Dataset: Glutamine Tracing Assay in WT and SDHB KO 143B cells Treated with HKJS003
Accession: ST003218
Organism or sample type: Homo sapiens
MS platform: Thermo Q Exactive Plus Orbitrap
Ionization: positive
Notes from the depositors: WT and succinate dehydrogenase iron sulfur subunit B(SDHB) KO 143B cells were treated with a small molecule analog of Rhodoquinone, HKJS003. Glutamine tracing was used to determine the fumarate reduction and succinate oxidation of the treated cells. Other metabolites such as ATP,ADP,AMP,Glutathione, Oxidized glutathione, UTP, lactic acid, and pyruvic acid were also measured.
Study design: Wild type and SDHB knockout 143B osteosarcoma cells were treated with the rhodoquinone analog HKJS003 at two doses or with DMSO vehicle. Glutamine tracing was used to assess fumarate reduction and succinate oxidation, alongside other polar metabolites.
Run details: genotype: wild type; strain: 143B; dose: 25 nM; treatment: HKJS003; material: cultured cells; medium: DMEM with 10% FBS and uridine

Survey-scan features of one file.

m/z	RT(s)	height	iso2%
313.321	711	2.5e4	-
405.010	712	9.0e4	-
357.250	712	6.2e4	-
626.100	712	4.5e4	-
185.984	712	4.1e4	-
234.185	712	4.0e4	-
333.300	712	3.1e4	-
152.036	712	2.7e4	-
179.118	712	2.7e4	-
130.155	714	5.6e4	-
118.083	714	4.9e4	-
127.112	714	2.6e4	-
154.134	714	2.2e4	-
214.099	715	3.2e4	-
192.102	715	2.8e4	-
523.999	717	3.5e4	-
181.014	717	2.6e4	-
377.229	718	4.2e4	-
158.081	718	3.7e4	-
184.889	718	3.1e4	-
168.978	718	2.9e4	-
142.159	718	2.6e4	-
150.103	718	2.1e4	-
242.999	720	3.8e4	-
196.118	720	3.3e4	-
171.157	720	3.2e4	-
184.986	720	2.2e4	-
222.921	721	3.5e4	-
96.056	721	3.0e4	-
133.105	721	2.5e4	-
133.099	723	3.9e4	-
234.222	723	3.5e4	-
243.158	724	6.0e4	-
184.133	724	4.3e4	-
159.100	724	3.3e4	-
213.112	724	2.9e4	-
217.950	724	2.8e4	-
145.142	724	2.6e4	-
165.102	726	4.5e4	-
221.017	726	3.8e4	-
137.984	726	3.8e4	-
300.253	726	3.1e4	-
253.216	726	2.9e4	-
180.904	727	5.2e4	-
108.058	727	3.3e4	-
170.154	727	3.2e4	-
137.096	727	3.1e4	-
74.077	727	2.9e4	-
169.122	727	2.7e4	-
173.129	727	2.5e4	-
149.082	728	3.5e4	-
142.098	728	3.3e4	-
131.165	728	3.2e4	-
186.944	730	8.0e4	-
165.071	730	4.5e4	-
158.922	730	3.3e4	-
429.279	730	3.2e4	-
222.149	730	3.0e4	-
171.157	730	2.9e4	-
201.160	730	2.8e4	-
487.214	731	5.8e4	-
118.091	731	4.3e4	-
107.967	731	3.8e4	-
186.912	731	3.8e4	-
172.146	731	3.6e4	-
374.904	731	2.6e4	-
160.076	733	1.2e5	-
280.984	733	3.9e4	-
225.149	733	3.8e4	-
168.946	733	3.8e4	-
160.097	733	3.5e4	-
194.154	733	3.4e4	-
255.232	733	3.2e4	-
216.123	733	2.5e4	-
84.056	734	3.2e4	-
214.981	734	3.2e4	-
196.126	734	3.0e4	-
197.017	734	2.9e4	-
150.027	736	4.2e4	-
177.102	736	2.9e4	-
244.033	736	2.6e4	-
171.142	736	2.1e4	-
151.035	737	2.2e5	-
78.956	737	2.8e4	-
239.164	737	2.8e4	-
123.092	739	3.7e4	-
228.196	739	3.0e4	-
311.295	739	3.0e4	-
198.149	739	2.6e4	-
124.004	739	2.4e4	-
570.458	740	3.1e4	-
168.978	740	2.9e4	-
231.069	741	9.6e4	-
250.051	741	9.5e4	-
143.118	741	4.2e4	-
311.036	741	4.2e4	-
200.201	741	3.5e4	-
158.081	741	3.2e4	-
148.087	741	2.9e4	-
355.155	743	4.8e4	-
152.100	743	4.2e4	-
167.082	743	3.3e4	-
108.057	743	3.2e4	-
207.051	743	3.1e4	-
169.095	744	1.9e5	-
210.109	744	1.0e5	-
249.067	744	5.7e4	-
251.185	744	4.7e4	-
147.119	744	3.6e4	-
289.054	744	3.4e4	-
209.075	746	1.1e5	-
251.135	746	7.4e4	-
275.208	746	5.2e4	-
138.055	746	3.1e4	-
74.105	746	3.0e4	-
197.117	746	2.9e4	-
358.201	747	1.3e5	-
137.064	747	1.1e5	-
244.059	747	7.1e4	-
203.223	747	5.9e4	-
245.057	747	3.9e4	-
173.129	747	3.8e4	-
315.188	747	3.7e4	-
132.056	747	3.0e4	-
129.103	749	3.0e5	-
148.110	749	5.4e4	-
385.073	749	5.4e4	-
328.091	749	4.3e4	-
181.015	749	4.0e4	-
125.096	749	3.7e4	-
169.122	749	3.3e4	-
363.047	749	3.1e4	-
218.186	750	1.3e5	-
304.066	750	1.2e5	-
360.033	750	6.9e4	-
267.059	750	5.4e4	-
286.056	750	3.6e4	-
400.244	750	2.8e4	-
389.346	750	2.7e4	-
367.135	752	2.4e5	-
366.041	752	1.8e5	-
327.094	752	6.5e4	-
388.023	752	6.4e4	-
152.082	752	5.2e4	-
214.099	752	3.8e4	-
106.087	752	3.7e4	-
110.097	752	3.7e4	-
108.057	752	3.4e4	-
337.170	752	3.2e4	-
349.076	753	4.9e4	-
687.202	753	4.2e4	-
120.091	753	3.7e4	-
117.139	753	2.8e4	-
138.068	754	2.4e5	-
255.098	754	1.2e5	-
118.091	754	4.6e4	-
150.128	754	4.5e4	-
150.078	754	3.8e4	-
111.081	754	3.7e4	-
394.353	754	3.6e4	-
344.228	754	3.2e4	-
110.060	756	2.1e5	-
196.133	756	3.2e4	-
122.081	756	3.2e4	-
180.067	756	3.0e4	-
130.154	757	7.2e4	-
303.214	757	4.6e4	-
196.126	757	3.0e4	-
137.065	759	3.0e5	-
127.123	759	5.0e4	-
155.107	759	4.2e4	-
75.103	759	3.9e4	-
158.081	759	3.5e4	-
137.020	760	5.0e4	-
180.138	760	4.6e4	-
211.169	760	4.0e4	-
429.279	760	3.7e4	-
148.087	760	3.1e4	-
94.066	762	2.4e5	-
93.057	762	6.0e4	-
133.076	762	5.0e4	-
172.112	762	4.1e4	-
165.071	762	3.9e4	-
221.017	762	3.2e4	-
237.955	763	5.0e4	-
124.059	763	4.0e4	-
180.904	763	3.6e4	-
268.163	763	3.0e4	-
214.180	765	4.0e4	-
186.124	765	3.7e4	-
162.907	765	3.5e4	-
133.080	766	4.5e4	-
114.055	766	4.2e4	-
197.117	766	4.0e4	-
169.123	766	3.1e4	-
172.156	766	3.1e4	-
374.903	766	2.9e4	-
438.379	767	1.5e5	-
314.269	767	1.4e5	-
526.431	767	1.2e5	-
